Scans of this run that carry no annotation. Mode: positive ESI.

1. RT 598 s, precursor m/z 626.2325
617.405 10
609.345 41
608.361 21
607.141 13
591.472 10
581.550 8
580.175 7
568.335 8
567.152 11
563.334 7
542.148 9
540.923 46
539.219 8
519.057 100
503.145 7
463.090 8
445.167 9
371.245 6

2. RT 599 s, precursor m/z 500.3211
483.999 9
483.208 100
482.128 68
470.887 6
466.221 7
465.116 25
464.122 12
442.188 14
440.313 9
439.471 8
436.980 11
426.203 7
414.980 90
412.727 7
370.254 7
328.010 6
305.207 10
123.051 7

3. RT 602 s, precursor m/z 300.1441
283.072 100
282.080 71
272.945 4
272.019 4
258.172 40
240.774 18
239.992 10
238.041 5
237.140 16
213.179 8
172.088 11
168.120 20
152.923 7
127.009 8
123.083 15
113.981 13

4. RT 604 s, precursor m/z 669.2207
653.215 37
652.482 42
651.432 69
650.499 83
648.047 34
621.401 44
612.137 43
609.259 51
584.186 100
583.524 57
553.960 31
539.309 67
533.007 47
447.269 71
385.223 40
373.208 36
293.085 38
267.040 38

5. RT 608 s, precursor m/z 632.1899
614.226 11
597.174 61
596.568 16
449.164 33
448.132 9
447.179 21
390.912 11
375.069 40
374.073 38
373.040 100
372.166 25
371.065 27
359.085 9
358.006 15
357.030 20
226.006 8
225.056 45
223.073 31

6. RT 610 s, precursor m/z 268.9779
268.980 100
254.948 1
251.958 1
250.981 1
239.919 3
229.923 6
215.905 1
209.071 1
190.884 1
179.851 1
155.989 1
154.803 2
133.938 1
105.082 1

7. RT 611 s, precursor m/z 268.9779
252.229 8
251.178 100
234.185 4
209.075 35
205.092 8
187.034 17
163.071 20
154.126 8
151.052 7
138.044 5
136.998 10
127.048 17
113.008 11
109.063 17
103.023 5
99.112 4

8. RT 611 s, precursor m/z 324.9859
307.183 100
306.204 25
297.024 13
289.969 25
283.162 27
280.974 26
267.221 16
265.303 13
255.143 17
247.184 27
243.013 20
211.140 18
209.135 26
195.105 17
137.089 13
124.065 13
123.021 49
121.035 19

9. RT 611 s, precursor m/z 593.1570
584.957 27
576.962 8
371.075 11
354.981 100

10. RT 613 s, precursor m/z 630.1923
614.614 7
613.084 26
595.174 86
579.214 6
447.133 60
446.253 10
445.168 22
431.056 11
389.165 7
373.080 100
372.155 36
371.061 41
357.153 25
356.035 23
355.173 30
225.101 28
224.104 14
223.038 40

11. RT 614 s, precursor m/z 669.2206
650.389 97
640.381 26
634.385 52
611.416 100
584.869 20
584.059 22
555.466 47
525.115 70
523.419 31
514.871 70
447.302 44
444.953 23
423.213 32
396.215 20
372.021 35
371.109 45
357.183 26
343.175 44

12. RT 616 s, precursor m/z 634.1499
617.212 100
615.518 14
603.309 4
597.672 8
590.196 5
582.258 10
578.354 6
573.443 5
572.657 4
423.323 5
374.129 4
333.280 6
279.083 5
227.081 4
225.993 5

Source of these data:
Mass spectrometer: LTQ Velos ETD
Sample: run type: blank; method: LC-MS/MS lipidomics positive mode
Study: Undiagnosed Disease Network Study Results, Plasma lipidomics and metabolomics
